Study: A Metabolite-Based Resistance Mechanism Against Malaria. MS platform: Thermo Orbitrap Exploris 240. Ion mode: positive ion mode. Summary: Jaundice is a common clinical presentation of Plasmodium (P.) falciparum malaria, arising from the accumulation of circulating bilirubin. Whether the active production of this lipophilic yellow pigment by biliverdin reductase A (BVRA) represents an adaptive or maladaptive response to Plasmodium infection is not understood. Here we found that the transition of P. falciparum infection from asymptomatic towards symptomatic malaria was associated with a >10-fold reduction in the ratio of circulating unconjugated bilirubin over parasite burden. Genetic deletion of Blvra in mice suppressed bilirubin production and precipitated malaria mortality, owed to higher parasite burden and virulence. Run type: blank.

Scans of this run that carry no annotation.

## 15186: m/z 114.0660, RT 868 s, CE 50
mz,intensity
44.0495,666
72.0808,252
86.0714,154
114.0659,999

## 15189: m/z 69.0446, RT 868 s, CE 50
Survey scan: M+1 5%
mz,intensity
69.0446,999

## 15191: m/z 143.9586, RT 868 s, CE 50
mz,intensity
72.0807,999
78.9140,347
122.8818,418
136.0783,342

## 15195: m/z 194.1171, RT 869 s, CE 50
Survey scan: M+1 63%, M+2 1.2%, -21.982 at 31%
mz,intensity
58.0652,295
107.0491,248
135.0440,999
194.1177,671

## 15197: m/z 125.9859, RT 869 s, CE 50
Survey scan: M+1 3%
mz,intensity
46.1612,564
84.9599,999
101.8332,567
108.0443,715

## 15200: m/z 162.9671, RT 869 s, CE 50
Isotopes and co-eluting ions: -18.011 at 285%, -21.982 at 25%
mz,intensity
41.2615,879
98.2776,999

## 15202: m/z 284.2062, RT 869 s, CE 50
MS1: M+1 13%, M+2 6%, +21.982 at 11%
mz,intensity
68.9966,959
106.0052,923
111.8667,930
143.0255,999

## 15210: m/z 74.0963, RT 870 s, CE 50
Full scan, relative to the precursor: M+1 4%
mz,intensity
46.0651,111
74.0964,999

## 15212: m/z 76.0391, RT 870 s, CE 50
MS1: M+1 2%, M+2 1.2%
mz,intensity
46.9565,333
51.1111,401
76.0394,999

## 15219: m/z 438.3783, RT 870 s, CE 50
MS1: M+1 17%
mz,intensity
57.4825,982
58.1227,929
68.7797,987
97.1878,935
140.6873,974
160.7942,928
168.9326,999
284.7029,999
420.2708,959

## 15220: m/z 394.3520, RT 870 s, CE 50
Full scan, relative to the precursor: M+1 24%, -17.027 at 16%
mz,intensity
76.0064,703
245.2751,999
328.1360,729
345.6620,811

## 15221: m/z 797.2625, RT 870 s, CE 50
mz,intensity
91.6700,634
95.5835,713
110.0719,999
144.5291,667
254.3580,708
550.4755,661
570.3432,659

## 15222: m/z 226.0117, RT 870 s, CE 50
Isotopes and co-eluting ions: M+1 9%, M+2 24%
mz,intensity
58.4491,848
69.8349,969
70.4962,906
93.7820,991
115.0926,999

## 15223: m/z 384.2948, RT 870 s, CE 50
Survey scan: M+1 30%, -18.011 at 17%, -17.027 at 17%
mz,intensity
54.6860,826
57.1347,791
94.5359,999
101.0274,784
120.6034,951
122.8022,824
254.9239,903
368.4495,885

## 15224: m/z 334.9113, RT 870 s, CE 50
mz,intensity
57.2541,759
95.9676,915
127.1012,797
130.6719,771
194.0332,999
194.2799,747

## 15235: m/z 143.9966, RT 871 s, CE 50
mz,intensity
72.0808,999
83.9870,442
94.8745,481
115.1138,506

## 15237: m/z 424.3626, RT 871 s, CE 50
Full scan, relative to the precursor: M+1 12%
mz,intensity
70.8919,761
88.1052,796
167.2121,798
207.9339,999
248.3065,773
260.2007,848

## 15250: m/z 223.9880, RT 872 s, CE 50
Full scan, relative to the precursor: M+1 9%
mz,intensity
57.5034,911
59.3653,993
65.1669,879
106.3387,999
121.2171,977
189.0070,997

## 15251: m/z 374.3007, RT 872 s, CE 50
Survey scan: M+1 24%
mz,intensity
59.3680,789
76.9845,798
127.1602,999
127.2410,830
300.4703,856

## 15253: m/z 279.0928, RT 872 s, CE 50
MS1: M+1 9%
mz,intensity
55.2376,884
71.5124,810
77.7174,902
78.6317,985
87.9911,822
110.7682,846
112.2023,999
201.6646,832

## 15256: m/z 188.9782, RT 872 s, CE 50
mz,intensity
58.9083,999
72.1856,809
82.3034,849
85.8390,800
108.5915,937
125.1383,920

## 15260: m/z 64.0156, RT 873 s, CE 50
mz,intensity
54.0481,910
58.9332,999

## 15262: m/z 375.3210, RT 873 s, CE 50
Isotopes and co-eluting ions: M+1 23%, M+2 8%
mz,intensity
65.6721,999
71.6628,894
85.5158,994
264.3555,964

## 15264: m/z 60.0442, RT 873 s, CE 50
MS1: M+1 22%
mz,intensity
42.0337,23
43.0178,321
60.0443,999

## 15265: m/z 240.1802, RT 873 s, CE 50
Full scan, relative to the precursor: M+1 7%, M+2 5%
mz,intensity
57.5890,966
70.5083,987
75.4298,761
90.7696,928
92.6266,999
182.8485,862

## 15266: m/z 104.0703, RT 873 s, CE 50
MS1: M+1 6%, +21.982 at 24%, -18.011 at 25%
mz,intensity
58.0650,999

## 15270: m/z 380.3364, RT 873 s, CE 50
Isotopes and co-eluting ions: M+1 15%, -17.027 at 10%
mz,intensity
50.1178,876
52.1631,871
71.0070,966
132.1050,848
228.4321,979
327.0546,999

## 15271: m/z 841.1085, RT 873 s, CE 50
mz,intensity
110.0712,999
129.1038,469
228.4175,530
460.3178,439

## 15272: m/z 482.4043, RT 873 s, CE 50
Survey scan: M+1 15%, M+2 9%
mz,intensity
55.7807,876
62.7880,894
69.7784,921
71.6149,865
82.1541,831
93.3219,824
119.2550,981
175.0043,999

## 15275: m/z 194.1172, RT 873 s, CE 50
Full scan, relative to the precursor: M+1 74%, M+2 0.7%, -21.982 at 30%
mz,intensity
58.0652,251
107.0496,236
135.0442,999
194.1177,500

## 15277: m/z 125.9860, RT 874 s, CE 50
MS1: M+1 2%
mz,intensity
45.4543,999
55.4850,873
99.8959,916

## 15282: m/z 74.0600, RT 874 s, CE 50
mz,intensity
46.0651,999
74.0600,79

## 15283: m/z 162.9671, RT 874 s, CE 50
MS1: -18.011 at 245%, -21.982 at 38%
mz,intensity
40.2919,801
45.8911,837
74.5094,955
76.2640,783
78.1384,999

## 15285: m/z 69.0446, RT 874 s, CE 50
mz,intensity
55.4740,108
69.0446,999

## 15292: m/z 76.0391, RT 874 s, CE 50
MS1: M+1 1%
mz,intensity
52.3112,376
76.0397,999

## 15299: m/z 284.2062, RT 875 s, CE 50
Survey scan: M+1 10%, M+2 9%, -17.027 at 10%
mz,intensity
119.8722,998
128.4063,869
214.0011,999

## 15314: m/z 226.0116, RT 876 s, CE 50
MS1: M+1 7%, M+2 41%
mz,intensity
54.7522,769
88.3808,956
118.5544,755
136.5096,899
161.4455,845
175.4908,999

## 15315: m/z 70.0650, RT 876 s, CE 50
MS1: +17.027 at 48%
mz,intensity
43.7289,221
70.0651,999

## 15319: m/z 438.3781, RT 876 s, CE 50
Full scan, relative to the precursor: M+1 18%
mz,intensity
140.4443,962
149.2035,899
161.0376,999
395.1178,911

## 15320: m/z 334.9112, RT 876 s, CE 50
mz,intensity
55.4436,934
303.6834,999
